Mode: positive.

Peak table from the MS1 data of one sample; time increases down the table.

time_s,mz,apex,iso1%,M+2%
1032,705.533,7.2e1,-,-
1032,595.501,6.8e1,-,-
1032,500.406,5.3e1,-,-
1032,760.583,4.8e1,-,-
1032,358.271,4.3e1,-,-
1032,363.304,4.2e1,-,-
1032,349.296,4.1e1,-,-
1032,461.280,3.5e1,-,-
1032,465.412,1.2e2,-,-
1032,545.472,1.1e2,-,-
1032,539.523,1.0e2,-,-
1032,490.418,9.9e1,-,-
1032,478.424,8.8e1,-,-
1032,405.322,8.7e1,-,-
1032,540.553,8.4e1,-,-
1032,726.642,8.3e1,-,-
1032,635.620,7.8e1,-,-
1032,795.571,4.7e1,-,-
1032,659.642,4.0e1,-,-
1033,447.366,1.0e2,-,-
1033,501.411,9.3e1,-,-
1033,420.340,9.1e1,-,-
1033,597.513,9.1e1,-,-
1033,453.403,9.0e1,-,-
1033,397.339,7.8e1,-,-
1033,663.486,7.5e1,-,-
1033,704.712,5.5e1,-,-
1033,511.392,5.5e1,-,-
1033,749.561,5.2e1,-,-
1033,579.556,9.9e1,-,-
1033,596.509,9.0e1,-,-
1033,607.598,8.9e1,-,-
1033,394.343,8.5e1,-,-
1033,547.387,6.7e1,-,-
1033,498.502,6.7e1,-,-
1033,486.393,5.9e1,-,-
1033,756.633,4.8e1,-,-
1033,472.382,4.7e1,-,-
1034,636.642,1.1e2,-,-
1034,558.492,1.1e2,-,-
